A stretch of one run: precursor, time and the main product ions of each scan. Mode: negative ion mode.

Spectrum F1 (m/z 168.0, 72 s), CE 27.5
124.0 -- 100 / 148.1 -- 84 / 149.1 -- 5 / 168.2 -- 5

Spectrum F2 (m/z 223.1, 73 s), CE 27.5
205.0 -- 16 / 206.2 -- 100

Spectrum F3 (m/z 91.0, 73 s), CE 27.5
59.0 -- 6 / 70.9 -- 10 / 89.0 -- 3 / 90.9 -- 100

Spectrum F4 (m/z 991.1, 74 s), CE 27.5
485.2 -- 40 / 486.1 -- 35 / 605.0 -- 10 / 606.0 -- 17 / 665.0 -- 40 / 666.1 -- 65 / 750.1 -- 23 / 768.0 -- 9 / 827.0 -- 26 / 828.1 -- 100 / 870.4 -- 13 / 911.5 -- 13 / 912.1 -- 34 / 930.2 -- 12

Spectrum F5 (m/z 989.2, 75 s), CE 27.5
383.1 -- 7 / 485.2 -- 85 / 503.0 -- 6 / 545.3 -- 4 / 605.1 -- 26 / 647.0 -- 2 / 665.0 -- 73 / 707.4 -- 8 / 749.1 -- 25 / 767.0 -- 8 / 827.2 -- 100 / 869.2 -- 11 / 911.1 -- 25 / 929.1 -- 10

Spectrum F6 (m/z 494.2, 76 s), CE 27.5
161.1 -- 100 / 220.9 -- 21 / 222.9 -- 14 / 243.2 -- 21 / 307.0 -- 13 / 396.2 -- 24 / 407.3 -- 18 / 413.4 -- 46 / 434.2 -- 78 / 449.7 -- 38 / 455.2 -- 29 / 464.2 -- 83 / 477.1 -- 13 / 485.2 -- 55

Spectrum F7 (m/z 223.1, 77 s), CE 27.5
205.2 -- 38 / 206.1 -- 100

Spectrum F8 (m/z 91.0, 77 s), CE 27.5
59.0 -- 8 / 70.9 -- 9 / 88.9 -- 6 / 90.9 -- 100

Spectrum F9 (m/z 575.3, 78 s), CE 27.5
238.0 -- 6 / 239.1 -- 6 / 243.1 -- 6 / 335.1 -- 6 / 471.3 -- 9 / 484.4 -- 8 / 494.0 -- 69 / 515.3 -- 100 / 531.3 -- 36 / 532.3 -- 9 / 536.1 -- 94 / 545.0 -- 98 / 545.7 -- 31 / 557.2 -- 16

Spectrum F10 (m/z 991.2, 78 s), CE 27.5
503.1 -- 12 / 545.3 -- 11 / 546.3 -- 14 / 605.0 -- 21 / 606.0 -- 21 / 665.1 -- 43 / 666.0 -- 76 / 749.3 -- 19 / 750.1 -- 22 / 768.1 -- 15 / 827.1 -- 28 / 828.1 -- 100 / 912.0 -- 43 / 972.1 -- 12

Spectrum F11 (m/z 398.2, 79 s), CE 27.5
175.1 -- 5 / 218.0 -- 100 / 219.0 -- 10

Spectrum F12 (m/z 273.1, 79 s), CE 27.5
200.9 -- 100

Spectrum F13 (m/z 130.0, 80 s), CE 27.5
69.0 -- 1 / 79.9 -- 1 / 81.9 -- 1 / 84.0 -- 1 / 85.1 -- 1 / 99.0 -- 1 / 101.0 -- 1 / 111.1 -- 1 / 112.1 -- 1 / 130.2 -- 100

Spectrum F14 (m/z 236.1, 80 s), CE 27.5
192.1 -- 100

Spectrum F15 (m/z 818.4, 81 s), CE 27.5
485.3 -- 3 / 617.3 -- 5 / 626.1 -- 3 / 656.2 -- 23 / 677.2 -- 27 / 698.2 -- 19 / 707.1 -- 14 / 737.2 -- 100 / 740.0 -- 2 / 758.3 -- 59 / 779.2 -- 54 / 788.2 -- 51

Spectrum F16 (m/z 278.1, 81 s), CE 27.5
101.1 -- 8 / 116.0 -- 14 / 158.2 -- 6 / 161.0 -- 10 / 188.0 -- 100 / 200.0 -- 4 / 217.9 -- 14 / 230.1 -- 44 / 260.0 -- 12

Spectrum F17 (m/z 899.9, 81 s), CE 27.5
647.2 -- 8 / 698.2 -- 9 / 707.2 -- 4 / 737.3 -- 45 / 758.4 -- 23 / 779.3 -- 26 / 788.1 -- 15 / 788.9 -- 5 / 818.3 -- 100 / 819.2 -- 4 / 827.1 -- 7 / 839.4 -- 66 / 860.3 -- 83 / 869.3 -- 37

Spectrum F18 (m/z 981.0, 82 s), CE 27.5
665.2 -- 4 / 728.6 -- 12 / 779.5 -- 15 / 788.7 -- 6 / 818.4 -- 54 / 839.6 -- 38 / 860.6 -- 30 / 869.6 -- 15 / 899.4 -- 100 / 900.3 -- 7 / 920.6 -- 64 / 941.2 -- 26 / 941.8 -- 46 / 950.6 -- 32

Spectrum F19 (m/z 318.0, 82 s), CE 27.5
274.0 -- 100

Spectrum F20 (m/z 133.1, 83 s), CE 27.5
133.0 -- 100

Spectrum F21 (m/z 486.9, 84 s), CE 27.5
200.1 -- 3 / 243.1 -- 100

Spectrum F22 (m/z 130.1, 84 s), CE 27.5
130.0 -- 100

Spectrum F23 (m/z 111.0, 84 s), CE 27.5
110.9 -- 100

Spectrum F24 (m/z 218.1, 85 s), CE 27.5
87.9 -- 100 / 146.1 -- 7

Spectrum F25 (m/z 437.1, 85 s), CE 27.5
218.1 -- 100

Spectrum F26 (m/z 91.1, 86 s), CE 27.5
59.0 -- 7 / 71.0 -- 10 / 89.0 -- 4 / 91.0 -- 100

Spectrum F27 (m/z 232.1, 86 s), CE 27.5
79.9 -- 4 / 81.0 -- 5 / 150.9 -- 6 / 152.0 -- 100 / 153.0 -- 9

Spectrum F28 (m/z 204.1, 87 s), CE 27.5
160.0 -- 100 / 161.0 -- 7

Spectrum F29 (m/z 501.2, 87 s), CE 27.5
379.2 -- 4 / 391.1 -- 6 / 397.3 -- 3 / 409.2 -- 5 / 421.2 -- 13 / 427.2 -- 5 / 439.2 -- 14 / 453.3 -- 5 / 465.2 -- 27 / 466.2 -- 7 / 471.2 -- 23 / 472.3 -- 6 / 483.2 -- 100 / 484.2 -- 21

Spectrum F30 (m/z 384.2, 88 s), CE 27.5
129.0 -- 7 / 134.9 -- 100 / 136.1 -- 3 / 176.0 -- 18 / 188.0 -- 26 / 248.1 -- 63 / 249.1 -- 5 / 254.1 -- 26 / 255.2 -- 2 / 283.0 -- 5

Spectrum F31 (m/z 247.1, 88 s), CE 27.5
117.9 -- 100 / 127.9 -- 55

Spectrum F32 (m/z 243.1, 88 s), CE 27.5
155.9 -- 2 / 180.0 -- 7 / 198.0 -- 100 / 199.2 -- 2 / 201.1 -- 15

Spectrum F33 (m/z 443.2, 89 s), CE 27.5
326.1 -- 77 / 327.2 -- 13 / 339.3 -- 11 / 340.2 -- 7 / 355.2 -- 14 / 357.2 -- 22 / 381.1 -- 45 / 382.1 -- 10 / 383.1 -- 8 / 399.1 -- 66 / 400.3 -- 19 / 401.2 -- 100 / 402.2 -- 24 / 425.1 -- 25

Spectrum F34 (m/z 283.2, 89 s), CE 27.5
96.8 -- 100 / 203.0 -- 48 / 204.2 -- 5 / 265.2 -- 2

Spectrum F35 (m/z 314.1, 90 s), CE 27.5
152.0 -- 100

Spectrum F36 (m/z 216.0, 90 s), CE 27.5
79.9 -- 16 / 80.9 -- 13 / 135.9 -- 100 / 137.1 -- 8 / 196.9 -- 3 / 215.9 -- 11

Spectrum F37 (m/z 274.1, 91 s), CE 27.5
93.0 -- 2 / 96.9 -- 3 / 171.1 -- 18 / 172.9 -- 68 / 174.0 -- 4 / 176.0 -- 100 / 177.1 -- 11 / 192.1 -- 5 / 194.0 -- 20 / 211.1 -- 6 / 256.1 -- 9

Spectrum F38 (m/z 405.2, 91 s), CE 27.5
140.1 -- 5 / 152.0 -- 21 / 179.0 -- 9 / 182.0 -- 9 / 212.1 -- 10 / 221.0 -- 5 / 225.2 -- 5 / 243.1 -- 5 / 271.9 -- 30 / 274.6 -- 2 / 290.0 -- 35 / 293.1 -- 3 / 344.1 -- 4 / 362.1 -- 100

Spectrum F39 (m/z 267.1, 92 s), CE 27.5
135.0 -- 100 / 136.0 -- 2 / 150.9 -- 4

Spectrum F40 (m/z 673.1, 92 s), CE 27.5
267.0 -- 75 / 405.2 -- 100

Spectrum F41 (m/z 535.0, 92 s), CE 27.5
267.1 -- 100

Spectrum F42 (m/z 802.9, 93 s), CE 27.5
267.1 -- 59 / 534.9 -- 100

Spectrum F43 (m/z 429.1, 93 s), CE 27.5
134.9 -- 100

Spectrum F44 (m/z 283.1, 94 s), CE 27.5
150.9 -- 100 / 151.9 -- 4

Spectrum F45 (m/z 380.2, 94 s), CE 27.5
146.0 -- 3 / 263.0 -- 5 / 290.1 -- 3 / 308.1 -- 100 / 309.2 -- 13 / 362.1 -- 19 / 363.2 -- 3

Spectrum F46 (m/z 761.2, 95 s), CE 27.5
308.3 -- 3 / 380.2 -- 100

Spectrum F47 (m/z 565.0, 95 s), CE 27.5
282.0 -- 100

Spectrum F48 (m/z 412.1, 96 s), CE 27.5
128.0 -- 7 / 135.0 -- 33 / 282.9 -- 100 / 284.0 -- 2

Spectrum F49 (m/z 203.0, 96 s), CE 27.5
96.9 -- 5 / 120.9 -- 4 / 122.9 -- 44 / 124.0 -- 3 / 160.0 -- 9 / 172.9 -- 100 / 173.9 -- 10 / 203.0 -- 5

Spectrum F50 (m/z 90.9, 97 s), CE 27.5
59.0 -- 6 / 71.0 -- 9 / 88.9 -- 3 / 91.0 -- 100

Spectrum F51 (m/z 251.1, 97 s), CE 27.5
121.0 -- 3 / 135.0 -- 100 / 136.0 -- 4 / 161.0 -- 4 / 233.1 -- 2

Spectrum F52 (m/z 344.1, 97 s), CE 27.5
151.1 -- 2 / 190.0 -- 35 / 233.8 -- 9 / 244.9 -- 2 / 258.0 -- 5 / 282.1 -- 15 / 285.2 -- 5 / 299.0 -- 4 / 300.1 -- 100 / 302.1 -- 16 / 303.2 -- 2 / 326.2 -- 9

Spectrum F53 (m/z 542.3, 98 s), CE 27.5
290.0 -- 12 / 308.2 -- 8 / 344.1 -- 7 / 380.2 -- 14 / 425.2 -- 33 / 426.1 -- 8 / 445.3 -- 17 / 452.3 -- 20 / 453.4 -- 8 / 470.3 -- 100 / 471.3 -- 13 / 499.3 -- 9 / 524.2 -- 47 / 525.1 -- 14

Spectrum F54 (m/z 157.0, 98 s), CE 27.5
115.0 -- 100 / 157.0 -- 36

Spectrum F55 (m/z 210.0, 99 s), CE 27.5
192.0 -- 100

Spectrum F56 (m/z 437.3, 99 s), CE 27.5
127.9 -- 8 / 241.1 -- 2 / 257.1 -- 2 / 275.2 -- 4 / 290.1 -- 12 / 308.1 -- 30 / 309.2 -- 3 / 362.1 -- 31 / 363.1 -- 4 / 419.2 -- 100 / 420.2 -- 19

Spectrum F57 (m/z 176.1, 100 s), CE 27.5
117.0 -- 1 / 146.0 -- 1 / 147.3 -- 2 / 148.0 -- 8 / 149.1 -- 1 / 157.1 -- 1 / 176.0 -- 100

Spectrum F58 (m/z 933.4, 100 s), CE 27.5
743.4 -- 6 / 744.4 -- 3 / 761.4 -- 4 / 841.4 -- 2 / 897.4 -- 5 / 898.4 -- 3 / 915.5 -- 100 / 916.3 -- 39

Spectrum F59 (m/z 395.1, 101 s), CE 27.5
153.0 -- 19 / 232.0 -- 3 / 233.0 -- 4 / 241.0 -- 100 / 242.1 -- 6 / 274.1 -- 5 / 315.0 -- 26 / 316.2 -- 4 / 334.2 -- 2

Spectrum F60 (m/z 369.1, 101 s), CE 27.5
169.0 -- 12 / 181.2 -- 15 / 199.1 -- 66 / 202.0 -- 73 / 211.0 -- 11 / 243.1 -- 65 / 249.0 -- 22 / 261.0 -- 47 / 271.0 -- 26 / 279.0 -- 23 / 296.2 -- 13 / 309.2 -- 7 / 351.2 -- 10 / 352.1 -- 100

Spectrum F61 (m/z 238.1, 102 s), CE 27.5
194.1 -- 100

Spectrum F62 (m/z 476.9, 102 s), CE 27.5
194.1 -- 19 / 238.0 -- 100

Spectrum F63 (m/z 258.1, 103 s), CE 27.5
100.0 -- 13 / 124.0 -- 6 / 125.0 -- 23 / 126.1 -- 3 / 130.1 -- 6 / 139.0 -- 12 / 167.0 -- 10 / 196.1 -- 30 / 197.1 -- 5 / 201.1 -- 5 / 214.1 -- 14 / 215.2 -- 4 / 240.1 -- 100 / 241.1 -- 11

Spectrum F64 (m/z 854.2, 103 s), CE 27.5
254.0 -- 3 / 272.1 -- 10 / 372.1 -- 19 / 501.1 -- 56 / 502.1 -- 4 / 581.2 -- 12 / 725.1 -- 100 / 726.2 -- 8 / 835.6 -- 2 / 836.2 -- 12

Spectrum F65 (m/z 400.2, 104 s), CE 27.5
194.0 -- 70 / 238.0 -- 3 / 356.1 -- 100

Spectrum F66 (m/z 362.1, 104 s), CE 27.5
126.9 -- 3 / 180.0 -- 11 / 190.0 -- 14 / 234.0 -- 100 / 235.1 -- 13 / 238.0 -- 10 / 256.2 -- 3 / 263.1 -- 2 / 273.0 -- 7 / 343.1 -- 3 / 344.2 -- 3

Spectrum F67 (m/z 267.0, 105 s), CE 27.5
194.0 -- 6 / 206.0 -- 63 / 223.0 -- 15 / 250.0 -- 100

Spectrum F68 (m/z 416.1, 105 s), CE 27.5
125.0 -- 100 / 126.0 -- 6 / 158.0 -- 5 / 176.1 -- 7 / 217.9 -- 5 / 223.2 -- 5 / 230.0 -- 28 / 231.1 -- 4 / 273.1 -- 5 / 290.0 -- 29 / 373.0 -- 40 / 374.1 -- 31 / 398.2 -- 6 / 399.2 -- 7

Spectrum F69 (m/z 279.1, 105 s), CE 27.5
144.0 -- 5 / 159.9 -- 100 / 235.1 -- 6 / 261.1 -- 7

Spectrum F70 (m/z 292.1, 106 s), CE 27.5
101.0 -- 5 / 130.0 -- 14 / 160.9 -- 7 / 172.1 -- 5 / 202.0 -- 100 / 214.1 -- 3 / 232.1 -- 10 / 244.1 -- 47 / 274.0 -- 9

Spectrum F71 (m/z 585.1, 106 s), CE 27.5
202.1 -- 16 / 244.0 -- 6 / 292.0 -- 100

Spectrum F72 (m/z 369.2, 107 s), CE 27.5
158.1 -- 2 / 169.1 -- 8 / 181.1 -- 11 / 199.1 -- 38 / 202.0 -- 33 / 211.1 -- 8 / 231.0 -- 2 / 243.1 -- 33 / 249.1 -- 12 / 261.1 -- 22 / 271.0 -- 10 / 279.0 -- 10 / 296.1 -- 6 / 352.1 -- 100

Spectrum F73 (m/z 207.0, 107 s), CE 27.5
189.9 -- 100

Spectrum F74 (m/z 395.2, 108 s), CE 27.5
135.0 -- 5 / 233.1 -- 3 / 315.0 -- 100 / 316.1 -- 16 / 351.1 -- 3

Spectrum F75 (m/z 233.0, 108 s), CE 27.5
81.0 -- 4 / 96.9 -- 3 / 152.9 -- 100 / 154.0 -- 6

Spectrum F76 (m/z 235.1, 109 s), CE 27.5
80.9 -- 4 / 83.0 -- 2 / 96.9 -- 4 / 153.0 -- 65 / 154.0 -- 100 / 155.1 -- 11

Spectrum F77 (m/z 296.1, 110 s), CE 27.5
132.9 -- 8 / 149.9 -- 100 / 151.0 -- 7 / 164.0 -- 12 / 190.9 -- 4 / 206.0 -- 13 / 264.1 -- 6 / 278.1 -- 4

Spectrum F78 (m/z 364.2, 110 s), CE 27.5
217.2 -- 3 / 277.1 -- 100 / 278.1 -- 11 / 319.0 -- 4

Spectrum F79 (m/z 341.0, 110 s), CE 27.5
297.1 -- 100

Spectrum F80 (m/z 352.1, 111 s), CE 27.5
308.1 -- 100 / 334.2 -- 3

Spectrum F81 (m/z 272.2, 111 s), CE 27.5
192.0 -- 100 / 193.1 -- 12

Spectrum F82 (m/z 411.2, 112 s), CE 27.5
128.0 -- 100 / 134.0 -- 74 / 282.1 -- 18 / 367.4 -- 3 / 393.1 -- 3 / 394.0 -- 2

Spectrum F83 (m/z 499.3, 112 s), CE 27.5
179.1 -- 4 / 210.0 -- 3 / 226.1 -- 9 / 254.0 -- 13 / 272.0 -- 100 / 273.1 -- 3 / 481.1 -- 2

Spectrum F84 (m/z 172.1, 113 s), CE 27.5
153.2 -- 2 / 154.2 -- 100 / 172.1 -- 45

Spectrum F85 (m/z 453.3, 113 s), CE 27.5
187.1 -- 4 / 213.1 -- 3 / 221.0 -- 6 / 231.1 -- 100 / 232.2 -- 2 / 337.2 -- 7 / 343.2 -- 3 / 435.2 -- 4

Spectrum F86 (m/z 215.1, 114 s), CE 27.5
74.0 -- 35 / 87.0 -- 5 / 131.0 -- 18 / 140.1 -- 12 / 152.9 -- 4 / 170.0 -- 2 / 171.1 -- 100 / 172.2 -- 5 / 197.1 -- 7

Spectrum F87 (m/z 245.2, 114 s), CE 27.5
74.0 -- 5 / 129.0 -- 7 / 130.8 -- 2 / 170.0 -- 6 / 173.0 -- 100 / 174.1 -- 4 / 227.0 -- 20 / 228.0 -- 3

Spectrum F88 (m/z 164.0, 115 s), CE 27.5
147.0 -- 100 / 164.0 -- 43

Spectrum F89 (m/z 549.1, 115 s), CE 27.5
190.0 -- 33 / 192.1 -- 15 / 196.0 -- 28 / 238.2 -- 3 / 309.2 -- 4 / 310.1 -- 24 / 340.1 -- 3 / 343.1 -- 14 / 352.1 -- 68 / 353.2 -- 16 / 354.1 -- 51 / 358.1 -- 82 / 387.0 -- 100 / 490.2 -- 4

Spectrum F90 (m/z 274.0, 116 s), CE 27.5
192.0 -- 6 / 194.1 -- 100 / 195.0 -- 4

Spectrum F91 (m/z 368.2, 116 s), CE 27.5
147.0 -- 7 / 164.1 -- 67 / 164.8 -- 12 / 252.0 -- 10 / 259.1 -- 100 / 287.2 -- 93 / 288.3 -- 16 / 306.1 -- 15 / 307.2 -- 9 / 323.2 -- 15 / 324.2 -- 6 / 326.1 -- 6 / 350.3 -- 18 / 351.1 -- 18

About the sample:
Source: Rattus norvegicus
Instrument: Thermo Q Exactive Orbitrap
Study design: Study of cerebral metabolite pools in rat brain after acute cocaine injection and after withdrawal following repeated cocaine, compared with controls.
Preparation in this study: Brain hemisphere flash frozen in liquid nitrogen; reversed phase ACE Excel 2 C18-PFP column (100 x 2.1 mm, 2 um); Thermo Q Exactive Orbitrap, positive and negative modes.
Material: brain tissue
Method: negative mode, reversed phase C18-PFP
Sample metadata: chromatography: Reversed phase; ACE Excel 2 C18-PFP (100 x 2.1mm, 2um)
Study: Cocaine administration and withdrawal
Accession: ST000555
